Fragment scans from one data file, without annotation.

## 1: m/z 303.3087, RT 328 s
60.0447 (507)
285.2983 (919)
303.3067 (1000)

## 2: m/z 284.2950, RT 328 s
60.0446 (156)
67.0544 (31)
81.0700 (46)
83.0856 (30)
95.0856 (55)
109.1014 (35)
147.0806 (180)
254.2843 (80)
264.0921 (30)
266.2844 (42)
273.0976 (68)
277.0304 (62)
284.2950 (1000)

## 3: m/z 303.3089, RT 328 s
284.2950 (184)
285.2985 (30)
303.3089 (1000)

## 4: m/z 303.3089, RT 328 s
60.0447 (558)
285.2985 (1000)
303.3084 (993)

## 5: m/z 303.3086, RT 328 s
60.0446 (578)
285.2981 (1000)
303.3074 (972)

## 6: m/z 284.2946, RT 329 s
60.0446 (154)
81.0699 (44)
95.0855 (53)
147.0805 (113)
254.2843 (80)
266.2843 (36)
273.0977 (45)
277.0297 (40)
284.2948 (1000)

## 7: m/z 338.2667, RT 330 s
298.2743 (396)
338.2667 (1000)

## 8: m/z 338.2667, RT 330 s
338.2667 (1000)

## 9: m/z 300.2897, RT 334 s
270.2793 (128)
300.2899 (1000)

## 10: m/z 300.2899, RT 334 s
270.2795 (141)
282.2792 (115)
300.2899 (1000)

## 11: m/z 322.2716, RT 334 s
300.2899 (1000)
301.2932 (205)
302.2960 (21)
322.2716 (22)

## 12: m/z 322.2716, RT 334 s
322.2721 (1000)

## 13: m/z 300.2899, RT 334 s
300.2899 (1000)

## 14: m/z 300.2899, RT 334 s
270.2794 (135)
282.2793 (106)
300.2900 (1000)

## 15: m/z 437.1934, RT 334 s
437.1936 (1000)

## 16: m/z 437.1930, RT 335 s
300.2896 (1000)
301.2929 (204)
437.1930 (93)

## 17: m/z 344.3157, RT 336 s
60.0446 (535)
88.0757 (464)
282.2791 (244)
300.2896 (439)
344.3158 (1000)

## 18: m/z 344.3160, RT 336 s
60.0446 (496)
88.0758 (428)
282.2793 (221)
300.2899 (395)
326.3054 (36)
344.3161 (1000)

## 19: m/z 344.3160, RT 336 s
60.0446 (457)
88.0758 (409)
282.2793 (211)
300.2898 (403)
344.3160 (1000)

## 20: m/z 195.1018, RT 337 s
195.1019 (1000)

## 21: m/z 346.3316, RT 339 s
56.0498 (25)
57.0701 (14)
60.0446 (555)
67.0543 (11)
69.0700 (15)
74.0601 (13)
81.0700 (16)
83.0855 (14)
95.0855 (17)
97.1013 (12)
210.0738 (80)
292.3000 (21)
298.3107 (18)
310.3104 (128)
328.3210 (205)
346.3315 (1000)

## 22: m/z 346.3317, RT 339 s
56.0498 (24)
57.0702 (14)
60.0447 (537)
67.0544 (13)
69.0700 (14)
71.0856 (11)
74.0601 (15)
81.0700 (15)
83.0856 (15)
95.0856 (17)
210.0739 (54)
280.2996 (13)
292.3001 (18)
298.3106 (17)
310.3105 (132)
328.3211 (202)
346.3316 (1000)

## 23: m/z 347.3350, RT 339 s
60.0447 (376)
61.0479 (42)
311.3138 (107)
329.3246 (172)
347.3351 (1000)

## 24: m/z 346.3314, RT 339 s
56.0497 (27)
57.0701 (13)
60.0446 (555)
67.0543 (12)
69.0699 (14)
71.0856 (11)
74.0600 (15)
81.0699 (17)
83.0855 (15)
95.0855 (16)
210.0737 (77)
280.2995 (14)
292.2997 (17)
298.3103 (18)
310.3102 (122)
328.3208 (189)
346.3312 (1000)

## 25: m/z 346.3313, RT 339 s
56.0497 (23)
57.0701 (12)
60.0446 (531)
67.0543 (11)
69.0699 (14)
74.0600 (14)
81.0699 (14)
83.0854 (14)
95.0855 (14)
210.0735 (35)
280.2995 (11)
292.2996 (17)
298.3103 (18)
310.3101 (126)
328.3207 (203)
346.3312 (1000)

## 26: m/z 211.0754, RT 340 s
102.0339 (1000)
104.0303 (24)
105.0335 (552)
106.0368 (41)
118.0651 (238)
211.0754 (354)

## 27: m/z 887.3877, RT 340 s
887.3884 (1000)

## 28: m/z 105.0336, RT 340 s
51.0232 (54)
53.0389 (371)
77.0386 (48)
81.0335 (95)
95.0492 (375)
105.0336 (1000)

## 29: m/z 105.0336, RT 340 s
53.0389 (896)
95.0492 (347)
105.0335 (1000)

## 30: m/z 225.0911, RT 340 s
105.0335 (197)
160.9870 (22)
165.0700 (276)
197.0962 (1000)
225.0911 (483)

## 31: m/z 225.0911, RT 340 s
101.9498 (132)
105.0335 (184)
160.9871 (190)
165.0700 (265)
197.0963 (1000)
225.0911 (440)

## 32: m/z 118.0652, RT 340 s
53.0389 (447)
58.0654 (260)
118.0653 (1000)

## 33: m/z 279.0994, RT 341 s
279.0995 (1000)

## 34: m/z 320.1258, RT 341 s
102.0340 (218)
105.0336 (119)
118.0652 (53)
211.0756 (73)
225.0912 (129)
279.0994 (1000)
280.1026 (173)
320.1258 (134)

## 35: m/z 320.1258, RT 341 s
279.0994 (1000)

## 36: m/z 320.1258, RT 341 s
279.0995 (1000)

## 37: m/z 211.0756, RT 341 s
105.0336 (1000)

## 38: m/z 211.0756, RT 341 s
105.0337 (1000)

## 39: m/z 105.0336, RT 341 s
50.0154 (25)
51.0233 (37)
53.0389 (95)
55.0181 (18)
77.0386 (46)
81.0336 (98)
95.0493 (353)
105.0337 (1000)

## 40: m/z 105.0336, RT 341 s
53.0389 (892)
95.0493 (394)
105.0337 (1000)

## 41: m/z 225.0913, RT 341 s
105.0336 (290)
165.0701 (307)
197.0963 (1000)
225.0911 (520)

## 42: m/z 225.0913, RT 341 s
101.9500 (121)
105.0337 (189)
160.9872 (167)
165.0702 (282)
197.0964 (1000)
225.0913 (499)

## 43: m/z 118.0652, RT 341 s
53.0389 (401)
95.0493 (174)
118.0653 (1000)

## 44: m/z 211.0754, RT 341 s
105.0335 (1000)

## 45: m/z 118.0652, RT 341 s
53.0389 (421)
95.0492 (176)
118.0652 (1000)

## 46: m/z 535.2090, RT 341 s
279.0992 (1000)

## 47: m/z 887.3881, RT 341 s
102.0339 (301)
105.0336 (119)
118.0652 (51)
211.0755 (74)
225.0911 (125)
226.0944 (20)
279.0993 (1000)
280.1024 (171)
320.1256 (140)
321.1289 (27)
535.2090 (60)
536.2122 (22)
887.3881 (93)

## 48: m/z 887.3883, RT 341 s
887.3889 (1000)

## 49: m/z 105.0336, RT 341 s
51.0233 (55)
53.0389 (589)
77.0386 (49)
81.0336 (95)
95.0493 (357)
105.0336 (1000)

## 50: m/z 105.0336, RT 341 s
53.0389 (866)
95.0492 (317)
105.0336 (1000)

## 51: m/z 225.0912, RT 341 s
105.0336 (196)
160.9871 (37)
165.0701 (278)
197.0963 (1000)
225.0912 (471)
